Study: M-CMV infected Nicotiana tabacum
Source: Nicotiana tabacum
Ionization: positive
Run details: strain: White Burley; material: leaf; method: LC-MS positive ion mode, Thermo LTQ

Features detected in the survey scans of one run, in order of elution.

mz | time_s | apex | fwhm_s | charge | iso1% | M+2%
366.8 | 74 | 1.5e4 | 2 | - | - | -
191.2 | 75 | 1.5e4 | 2 | - | - | -
110.8 | 75 | 7.2e4 | 7 | 1 | 15 | -
194.3 | 75 | 2.0e4 | 5 | - | - | -
144.1 | 76 | 5.3e4 | 2 | - | - | -
174.2 | 76 | 2.5e4 | 3 | - | - | -
172.1 | 76 | 5.9e4 | 3 | - | - | -
170.1 | 76 | 5.8e4 | 2 | - | - | -
352.2 | 76 | 2.1e4 | 2 | - | - | -
110.3 | 76 | 4.9e4 | 2 | - | - | -
160.2 | 76 | 4.6e4 | 5 | - | - | -
258.3 | 76 | 4.4e4 | 2 | - | - | -
522.1 | 76 | 2.7e4 | 2 | 1 | 23 | -
301.1 | 76 | 2.5e4 | 3 | 1 | 30 | -
171.1 | 76 | 2.5e4 | 4 | - | - | -
193.1 | 76 | 2.0e4 | 5 | - | - | -
316.0 | 77 | 4.6e4 | 2 | 1 | 22 | -
224.1 | 77 | 2.3e4 | 4 | - | - | -
344.2 | 77 | 1.4e4 | 4 | - | - | -
195.9 | 78 | 3.8e4 | 4 | - | - | -
246.1 | 78 | 2.1e4 | 4 | - | - | -
245.2 | 78 | 4.0e4 | 2 | - | - | -
204.1 | 78 | 3.9e4 | 11 | - | - | -
184.1 | 79 | 2.5e4 | 18 | - | - | -
129.1 | 79 | 2.1e4 | 4 | - | - | -
95.2 | 79 | 1.8e4 | 6 | - | - | -
213.1 | 79 | 1.4e4 | 4 | - | - | -
338.2 | 79 | 5.9e4 | 2 | - | - | -
308.0 | 79 | 5.3e4 | 2 | - | - | -
340.1 | 79 | 3.9e4 | 2 | - | - | -
107.0 | 79 | 3.6e4 | 3 | - | - | -
288.1 | 79 | 2.5e4 | 3 | - | - | -
267.0 | 79 | 5.3e4 | 2 | 1 | 26 | -
439.0 | 79 | 5.2e4 | 2 | 1 | 32 | -
233.3 | 79 | 3.8e4 | 2 | - | - | -
291.0 | 79 | 3.3e4 | 2 | - | - | -
319.9 | 79 | 2.7e4 | 3 | - | - | -
447.1 | 79 | 1.6e4 | 2 | 1 | 41 | -
366.2 | 79 | 1.5e4 | 2 | - | - | -
228.2 | 79 | 1.4e4 | 3 | - | - | -
515.4 | 80 | 6.0e4 | 2 | 1 | 24 | -
322.7 | 80 | 5.8e4 | 3 | - | - | -
309.0 | 80 | 2.6e4 | 3 | - | - | -
289.3 | 80 | 2.2e4 | 3 | - | - | -
82.3 | 80 | 2.0e4 | 2 | - | - | -
413.4 | 80 | 1.9e4 | 1 | - | - | -
221.1 | 80 | 1.7e4 | 2 | - | - | -
293.0 | 80 | 1.6e4 | 2 | - | - | -
291.9 | 80 | 3.7e4 | 3 | - | - | -
346.2 | 80 | 3.2e4 | 2 | 1 | 25 | -
152.1 | 80 | 2.6e4 | 7 | - | - | -
281.0 | 80 | 1.5e4 | 3 | - | - | -
294.1 | 80 | 1.4e4 | 4 | - | - | -
324.9 | 81 | 6.6e4 | 2 | 1 | 20 | -
214.2 | 81 | 6.3e4 | 2 | - | - | -
274.1 | 81 | 4.9e4 | 2 | - | - | -
241.2 | 81 | 4.5e4 | 9 | - | - | -
295.4 | 81 | 2.5e4 | 4 | - | - | -
209.4 | 81 | 2.4e4 | 2 | - | - | -
215.2 | 81 | 2.1e4 | 2 | - | - | -
219.1 | 81 | 1.6e4 | 2 | - | - | -
477.0 | 81 | 2.4e4 | 2 | - | - | -
175.1 | 81 | 1.8e4 | 2 | - | - | -
314.4 | 81 | 1.6e4 | 3 | - | - | -
312.3 | 81 | 1.5e4 | 3 | - | - | -
208.2 | 82 | 2.8e4 | 2 | - | - | -
249.2 | 82 | 2.1e4 | 4 | - | - | -
795.1 | 82 | 1.9e4 | 2 | - | - | -
347.6 | 82 | 1.6e4 | 2 | - | - | -
317.1 | 82 | 1.5e4 | 3 | - | - | -
82.8 | 82 | 5.0e4 | 3 | - | - | -
270.1 | 82 | 4.0e4 | 2 | - | - | -
211.0 | 82 | 3.8e4 | 2 | - | - | -
275.2 | 82 | 3.5e4 | 2 | 1 | 9 | -
375.3 | 82 | 2.3e4 | 4 | - | - | -
121.1 | 82 | 2.0e4 | 4 | - | - | -
374.2 | 82 | 2.0e4 | 2 | - | - | -
319.2 | 82 | 1.9e4 | 2 | - | - | -
463.5 | 82 | 1.5e4 | 2 | - | - | -
472.2 | 82 | 1.4e4 | 3 | - | - | -
426.0 | 83 | 6.9e4 | 2 | - | - | -
429.2 | 83 | 3.4e4 | 2 | - | - | -
105.2 | 83 | 3.1e4 | 5 | - | - | -
617.6 | 83 | 3.0e4 | 2 | 1 | 29 | -
416.1 | 83 | 2.4e4 | 2 | - | - | -
748.8 | 83 | 2.5e4 | 2 | - | - | -
357.1 | 83 | 2.5e4 | 2 | - | - | -
232.1 | 83 | 2.3e4 | 2 | - | - | -
238.2 | 83 | 1.9e4 | 2 | - | - | -
344.1 | 83 | 1.5e4 | 2 | - | - | -
113.1 | 83 | 1.4e4 | 3 | - | - | -
488.1 | 83 | 7.0e4 | 2 | - | - | -
749.9 | 83 | 5.7e4 | 1 | 1 | 22 | -
267.2 | 83 | 5.0e4 | 2 | - | - | -
177.1 | 83 | 4.3e4 | 2 | - | - | -
142.1 | 83 | 4.2e4 | 2 | - | - | -
542.2 | 83 | 2.8e4 | 1 | 1 | 24 | 13
511.0 | 83 | 2.2e4 | 3 | - | - | -
263.0 | 83 | 2.2e4 | 2 | - | - | -
376.1 | 83 | 1.4e4 | 2 | - | - | -
419.5 | 83 | 1.4e4 | 1 | - | - | -
193.0 | 84 | 7.2e4 | 2 | - | - | -
248.1 | 84 | 2.8e4 | 2 | - | - | -
174.1 | 84 | 2.0e4 | 5 | - | - | -
214.1 | 84 | 2.8e4 | 3 | - | - | -
330.2 | 84 | 1.9e4 | 2 | - | - | -
156.1 | 84 | 1.6e4 | 2 | - | - | -
269.2 | 84 | 1.4e4 | 4 | - | - | -
400.9 | 85 | 1.6e4 | 1 | - | - | -
324.9 | 85 | 7.2e4 | 3 | 1 | 19 | 9
441.0 | 85 | 5.4e4 | 2 | - | - | -
361.1 | 85 | 2.6e4 | 2 | - | - | -
235.2 | 85 | 2.4e4 | 6 | - | - | -
141.1 | 85 | 1.8e4 | 2 | - | - | -
237.0 | 85 | 1.7e4 | 7 | - | - | -
264.0 | 85 | 1.6e4 | 2 | - | - | -
119.0 | 86 | 3.1e4 | 3 | - | - | -
192.2 | 86 | 2.5e4 | 4 | - | - | -
499.9 | 86 | 1.6e4 | 2 | - | - | -
224.2 | 86 | 2.2e4 | 5 | - | - | -
242.2 | 86 | 1.8e4 | 3 | - | - | -
363.3 | 86 | 1.6e4 | 9 | - | - | -
226.1 | 86 | 2.8e4 | 3 | - | - | -
221.2 | 86 | 2.0e4 | 4 | - | - | -
303.4 | 86 | 2.0e4 | 3 | - | - | -
391.2 | 87 | 4.6e4 | 3 | - | - | -
187.4 | 87 | 3.0e4 | 2 | - | - | -
219.2 | 87 | 2.7e4 | 2 | - | - | -
295.9 | 87 | 2.6e4 | 6 | - | - | -
392.0 | 87 | 5.7e4 | 2 | 1 | 15 | 12
286.3 | 87 | 3.1e4 | 2 | - | - | -
318.9 | 87 | 2.9e4 | 3 | 1 | 24 | -
287.2 | 87 | 2.3e4 | 4 | - | - | -
397.2 | 87 | 2.1e4 | 4 | 1 | 28 | 20
253.1 | 87 | 1.9e4 | 5 | - | - | -
305.1 | 87 | 1.8e4 | 9 | - | - | -
291.2 | 87 | 1.7e4 | 2 | - | - | -
440.2 | 87 | 1.4e4 | 6 | - | - | -
235.9 | 88 | 5.7e4 | 5 | - | - | -
280.1 | 88 | 4.8e4 | 13 | - | - | -
229.2 | 88 | 1.7e4 | 12 | - | - | -
260.2 | 88 | 4.7e4 | 2 | - | - | -
131.1 | 88 | 2.5e4 | 6 | - | - | -
92.0 | 88 | 2.2e4 | 17 | - | - | -
162.0 | 88 | 5.0e4 | 5 | - | - | -
307.1 | 88 | 4.0e4 | 2 | 1 | 23 | 24
116.0 | 88 | 3.5e4 | 19 | - | - | -
262.2 | 89 | 3.8e4 | 3 | - | - | -
215.1 | 89 | 1.6e4 | 8 | - | - | -
204.3 | 89 | 6.6e4 | 3 | - | - | -
409.9 | 89 | 3.8e4 | 2 | 1 | 42 | -
214.1 | 89 | 3.6e4 | 2 | - | - | -
154.0 | 89 | 2.7e4 | 2 | - | - | -
294.0 | 89 | 1.6e4 | 4 | - | - | -
268.2 | 90 | 6.0e4 | 2 | - | - | -
435.3 | 90 | 1.8e4 | 2 | 1 | 24 | -
212.1 | 90 | 1.5e4 | 8 | - | - | -
284.2 | 90 | 2.5e4 | 2 | 1 | 32 | -
314.2 | 90 | 2.1e4 | 2 | - | - | -
216.1 | 90 | 1.8e4 | 6 | - | - | -
127.1 | 90 | 1.7e4 | 10 | - | - | -
233.2 | 90 | 1.6e4 | 9 | - | - | -
475.5 | 90 | 1.5e4 | 3 | - | - | -
328.2 | 90 | 1.4e4 | 2 | - | - | -
105.9 | 91 | 5.5e4 | 9 | - | - | -
178.1 | 91 | 1.7e4 | 2 | - | - | -
252.1 | 91 | 1.5e4 | 2 | - | - | -
86.1 | 91 | 1.6e4 | 8 | - | - | -
367.0 | 92 | 1.7e4 | 3 | - | - | -
291.1 | 92 | 1.6e4 | 3 | - | - | -
157.1 | 92 | 7.1e4 | 2 | - | - | -
337.3 | 92 | 5.8e4 | 2 | - | - | -
89.1 | 92 | 4.2e4 | 2 | - | - | -
434.0 | 92 | 3.0e4 | 2 | - | - | -
218.0 | 92 | 1.6e4 | 4 | - | - | -
315.2 | 92 | 1.5e4 | 3 | - | - | -
537.1 | 92 | 1.5e4 | 3 | 1 | 56 | -
368.1 | 92 | 1.4e4 | 3 | - | - | -
296.9 | 92 | 2.7e4 | 4 | - | - | -
158.2 | 92 | 1.7e4 | 12 | - | - | -
82.3 | 93 | 2.2e4 | 2 | - | - | -
154.1 | 93 | 2.5e4 | 2 | - | - | -
409.7 | 93 | 2.0e4 | 3 | 1 | 42 | -
215.0 | 93 | 1.9e4 | 3 | - | - | -
231.3 | 93 | 1.4e4 | 3 | - | - | -
680.1 | 94 | 6.0e4 | 2 | 1 | 29 | -
229.2 | 94 | 4.2e4 | 2 | - | - | -
224.0 | 94 | 3.7e4 | 3 | - | - | -
166.1 | 94 | 3.6e4 | 7 | - | - | -
288.3 | 94 | 2.9e4 | 3 | - | - | -
300.2 | 94 | 2.5e4 | 5 | - | - | -
314.2 | 94 | 2.3e4 | 1 | - | - | -
552.3 | 94 | 2.2e4 | 1 | - | - | -
283.4 | 94 | 1.8e4 | 3 | - | - | -
192.1 | 94 | 1.6e4 | 10 | - | - | -
180.1 | 94 | 5.4e4 | 9 | - | - | -
302.2 | 94 | 2.6e4 | 2 | - | - | -
325.0 | 94 | 1.7e4 | 3 | - | - | -
324.3 | 95 | 2.4e4 | 3 | - | - | -
375.2 | 95 | 5.2e4 | 2 | - | - | -
252.1 | 95 | 1.5e4 | 3 | - | - | -
232.1 | 95 | 1.4e4 | 5 | - | - | -
294.2 | 96 | 4.4e4 | 3 | - | - | -
152.1 | 96 | 4.1e4 | 3 | - | - | -
319.1 | 96 | 3.1e4 | 2 | - | - | -
235.9 | 96 | 3.0e4 | 4 | - | - | -
295.3 | 96 | 2.8e4 | 9 | - | - | -
261.2 | 96 | 1.8e4 | 3 | - | - | -
317.2 | 96 | 1.6e4 | 2 | - | - | -
241.2 | 96 | 1.5e4 | 7 | - | - | -
404.3 | 96 | 1.4e4 | 3 | 1 | 42 | -
146.1 | 96 | 1.8e4 | 26 | - | - | -
239.2 | 97 | 1.8e4 | 2 | - | - | -
122.1 | 97 | 3.5e4 | 2 | - | - | -
189.1 | 97 | 2.7e4 | 2 | - | - | -
328.2 | 97 | 1.9e4 | 4 | 1 | 30 | -
184.1 | 98 | 2.2e4 | 10 | - | - | -
240.2 | 98 | 5.1e4 | 2 | - | - | -
209.2 | 98 | 2.0e4 | 12 | - | - | -
235.2 | 98 | 2.0e4 | 6 | - | - | -
258.1 | 98 | 1.8e4 | 5 | - | - | -
203.1 | 99 | 3.8e4 | 3 | - | - | -
195.1 | 99 | 3.7e4 | 28 | - | - | -
226.2 | 99 | 3.0e4 | 2 | - | - | -
374.3 | 99 | 2.3e4 | 3 | - | - | -
230.1 | 99 | 3.8e4 | 2 | - | - | -
262.3 | 99 | 3.0e4 | 2 | - | - | -
143.1 | 99 | 1.8e4 | 27 | - | - | -
191.1 | 100 | 3.7e4 | 2 | - | - | -
324.4 | 100 | 2.3e4 | 4 | - | - | -
361.3 | 100 | 2.2e4 | 2 | 1 | 34 | -
221.1 | 100 | 2.2e4 | 2 | - | - | -
249.1 | 100 | 1.8e4 | 3 | - | - | -
265.0 | 100 | 1.6e4 | 3 | - | - | -
462.1 | 100 | 1.5e4 | 3 | - | - | -
322.2 | 100 | 5.0e4 | 2 | 1 | 27 | -
267.2 | 100 | 1.5e4 | 2 | - | - | -
303.5 | 100 | 2.5e4 | 8 | - | - | -
371.2 | 100 | 2.5e4 | 2 | - | - | -
250.1 | 100 | 1.7e4 | 8 | - | - | -
270.1 | 101 | 6.2e4 | 2 | - | - | -
296.0 | 101 | 2.7e4 | 3 | - | - | -
220.1 | 101 | 2.5e4 | 3 | - | - | -
275.3 | 101 | 2.4e4 | 2 | - | - | -
325.2 | 101 | 2.1e4 | 3 | - | - | -
286.1 | 101 | 1.7e4 | 4 | - | - | -
328.1 | 101 | 6.5e4 | 2 | 1 | 17 | -
375.3 | 101 | 3.5e4 | 2 | 1 | 16 | -
156.1 | 101 | 2.7e4 | 2 | - | - | -
188.1 | 101 | 2.5e4 | 7 | - | - | -
333.4 | 101 | 1.5e4 | 4 | - | - | -
234.1 | 102 | 3.8e4 | 2 | - | - | -
284.2 | 102 | 2.5e4 | 2 | - | - | -
263.2 | 102 | 1.4e4 | 2 | - | - | -
238.0 | 103 | 7.5e4 | 2 | - | - | -
119.2 | 103 | 6.0e4 | 2 | - | - | -
209.9 | 103 | 5.8e4 | 12 | - | - | -
366.1 | 103 | 5.7e4 | 4 | 1 | 30 | 18
213.0 | 103 | 5.2e4 | 2 | - | - | -
356.2 | 103 | 2.4e4 | 2 | - | - | -
458.9 | 103 | 2.2e4 | 3 | - | - | -
456.7 | 103 | 1.7e4 | 1 | - | - | -
254.1 | 103 | 1.4e4 | 5 | - | - | -
175.1 | 103 | 1.7e4 | 5 | - | - | -
255.2 | 103 | 1.5e4 | 9 | - | - | -
484.0 | 103 | 1.4e4 | 2 | 1 | 37 | -
119.9 | 104 | 3.2e4 | 3 | - | - | -
374.2 | 104 | 1.8e4 | 2 | - | - | -
358.1 | 104 | 5.7e4 | 2 | 1 | 25 | -
160.3 | 104 | 3.6e4 | 4 | - | - | -
538.3 | 104 | 1.9e4 | 3 | 1 | 30 | -
324.9 | 104 | 1.5e4 | 5 | - | - | -
320.1 | 104 | 4.5e4 | 2 | 1 | 24 | -
230.3 | 104 | 2.8e4 | 2 | - | - | -
282.2 | 105 | 5.2e4 | 3 | - | - | -
807.6 | 105 | 3.7e4 | 3 | 1 | 43 | 21
392.1 | 105 | 4.8e4 | 2 | 1 | 20 | -
383.3 | 105 | 2.8e4 | 2 | 1 | 28 | -
404.3 | 106 | 5.3e4 | 2 | - | - | -
443.4 | 106 | 2.6e4 | 3 | 1 | 38 | -
281.4 | 106 | 2.4e4 | 3 | - | - | -
352.2 | 106 | 1.4e4 | 2 | 1 | 36 | -
243.3 | 106 | 3.1e4 | 2 | - | - | -
200.1 | 106 | 2.9e4 | 13 | - | - | -
275.3 | 106 | 2.8e4 | 2 | - | - | -
262.1 | 106 | 2.2e4 | 2 | - | - | -
340.2 | 106 | 1.4e4 | 2 | - | - | -
298.1 | 106 | 3.6e4 | 2 | - | - | -
294.9 | 106 | 1.5e4 | 5 | - | - | -
787.6 | 106 | 1.5e4 | 2 | - | - | -
209.1 | 107 | 5.6e4 | 2 | - | - | -
317.4 | 107 | 4.8e4 | 2 | - | - | -
321.2 | 107 | 1.9e4 | 2 | - | - | -
276.2 | 107 | 1.4e4 | 2 | - | - | -
318.2 | 107 | 5.7e4 | 2 | - | - | -
128.1 | 108 | 4.3e4 | 2 | - | - | -
406.5 | 109 | 5.5e4 | 2 | 1 | 18 | -
465.6 | 109 | 4.4e4 | 2 | 1 | 27 | -
395.1 | 109 | 4.4e4 | 2 | - | - | -
307.2 | 109 | 2.5e4 | 2 | - | - | -
364.9 | 109 | 1.4e4 | 2 | - | - | -
242.1 | 109 | 6.1e4 | 2 | - | - | -
184.2 | 109 | 5.1e4 | 2 | - | - | -
114.0 | 109 | 3.4e4 | 2 | - | - | -
236.0 | 109 | 3.3e4 | 6 | - | - | -
319.1 | 109 | 2.9e4 | 2 | - | - | -
190.1 | 109 | 2.5e4 | 3 | - | - | -
309.0 | 109 | 2.3e4 | 2 | - | - | -
493.2 | 109 | 1.5e4 | 1 | 1 | 22 | -
405.4 | 109 | 1.4e4 | 3 | - | - | -
497.6 | 109 | 1.4e4 | 5 | - | - | -
286.3 | 109 | 3.3e4 | 2 | - | - | -
787.6 | 110 | 1.8e4 | 2 | - | - | -
374.2 | 110 | 6.5e4 | 1 | 1 | 21 | 9
335.4 | 110 | 2.0e4 | 2 | - | - | -
304.1 | 111 | 7.0e4 | 16 | - | - | -
645.6 | 111 | 6.3e4 | 2 | 1 | 31 | 8
201.0 | 111 | 4.1e4 | 4 | - | - | -
411.2 | 111 | 2.1e4 | 4 | - | - | -
386.2 | 111 | 2.1e4 | 2 | - | - | -
452.2 | 111 | 4.9e4 | 2 | - | - | -
821.7 | 111 | 4.6e4 | 4 | 1 | 47 | 15
464.4 | 111 | 3.3e4 | 2 | - | - | -
419.7 | 111 | 2.5e4 | 5 | - | - | -
177.1 | 111 | 1.6e4 | 6 | - | - | -
192.1 | 111 | 1.4e4 | 3 | - | - | -
282.3 | 112 | 3.5e4 | 2 | - | - | -
536.3 | 112 | 1.4e4 | 3 | - | - | -
364.1 | 112 | 3.9e4 | 2 | 1 | 28 | -
323.4 | 112 | 1.8e4 | 2 | - | - | -
193.2 | 112 | 1.7e4 | 12 | - | - | -
298.2 | 113 | 6.1e4 | 2 | 1 | 20 | -
303.3 | 113 | 3.3e4 | 5 | - | - | -
219.1 | 113 | 2.7e4 | 2 | - | - | -
805.6 | 113 | 1.7e4 | 2 | 1 | 32 | -
382.2 | 113 | 2.2e4 | 2 | - | - | -
324.4 | 113 | 2.0e4 | 3 | - | - | -
625.5 | 113 | 2.0e4 | 2 | - | - | -
178.1 | 113 | 2.4e4 | 2 | - | - | -
214.2 | 113 | 2.3e4 | 5 | - | - | -
481.4 | 113 | 2.2e4 | 2 | 1 | 24 | -
295.3 | 113 | 2.0e4 | 8 | - | - | -
457.3 | 113 | 1.8e4 | 4 | 1 | 41 | -
789.6 | 114 | 7.0e4 | 2 | 1 | 53 | 8
452.1 | 114 | 5.6e4 | 2 | 1 | 21 | -
302.3 | 114 | 5.1e4 | 2 | - | - | -
246.0 | 114 | 3.2e4 | 2 | - | - | -
305.1 | 114 | 2.9e4 | 5 | - | - | -
368.1 | 114 | 1.7e4 | 2 | - | - | -
258.1 | 114 | 1.6e4 | 2 | - | - | -
343.1 | 114 | 5.0e4 | 2 | - | - | -
247.1 | 114 | 4.1e4 | 2 | 1 | 28 | -
342.2 | 114 | 2.7e4 | 2 | - | - | -
322.4 | 114 | 2.5e4 | 2 | - | - | -
245.3 | 114 | 2.5e4 | 4 | - | - | -
435.2 | 114 | 2.1e4 | 2 | - | - | -
262.3 | 114 | 1.9e4 | 3 | - | - | -
446.1 | 114 | 1.9e4 | 3 | - | - | -
433.2 | 114 | 1.7e4 | 2 | - | - | -
434.3 | 114 | 1.6e4 | 2 | - | - | -
243.9 | 115 | 4.8e4 | 2 | - | - | -
451.4 | 115 | 2.3e4 | 2 | - | - | -
244.9 | 115 | 2.0e4 | 3 | - | - | -
521.4 | 115 | 1.9e4 | 2 | - | - | -
450.2 | 115 | 1.5e4 | 2 | - | - | -
339.1 | 115 | 6.8e4 | 2 | 1 | 24 | 13
170.2 | 115 | 5.1e4 | 2 | - | - | -
337.1 | 115 | 4.3e4 | 2 | - | - | -
338.1 | 115 | 3.8e4 | 2 | - | - | -
336.2 | 115 | 3.6e4 | 2 | - | - | -
485.4 | 115 | 2.2e4 | 3 | 1 | 36 | -
462.1 | 115 | 2.2e4 | 3 | - | - | -
444.1 | 115 | 5.2e4 | 2 | 1 | 40 | -
249.1 | 115 | 3.1e4 | 2 | - | - | -
272.1 | 115 | 2.0e4 | 4 | - | - | -
556.1 | 115 | 1.5e4 | 2 | 1 | 40 | -
350.1 | 115 | 1.4e4 | 2 | - | - | -
239.0 | 116 | 4.5e4 | 3 | - | - | -
297.1 | 116 | 4.1e4 | 2 | - | - | -
353.1 | 116 | 3.3e4 | 2 | - | - | -
430.2 | 116 | 2.6e4 | 2 | - | - | -
392.2 | 116 | 2.4e4 | 3 | - | - | -
443.4 | 116 | 2.1e4 | 2 | - | - | -
352.2 | 116 | 1.5e4 | 2 | - | - | -
534.3 | 116 | 1.5e4 | 2 | - | - | -
225.2 | 116 | 6.1e4 | 3 | - | - | -
100.1 | 116 | 5.8e4 | 2 | - | - | -
226.2 | 116 | 1.9e4 | 4 | - | - | -
418.1 | 116 | 1.9e4 | 2 | - | - | -
265.1 | 116 | 1.8e4 | 2 | - | - | -
432.2 | 116 | 1.5e4 | 2 | - | - | -
270.1 | 117 | 3.5e4 | 3 | - | - | -
298.1 | 117 | 3.3e4 | 2 | - | - | -
354.2 | 117 | 1.9e4 | 2 | - | - | -
227.1 | 117 | 1.8e4 | 3 | - | - | -
420.0 | 117 | 1.5e4 | 2 | - | - | -
419.2 | 117 | 1.4e4 | 3 | - | - | -
625.6 | 117 | 2.1e4 | 2 | - | - | -
645.6 | 117 | 2.0e4 | 2 | 1 | 33 | -
390.5 | 117 | 1.4e4 | 4 | - | - | -
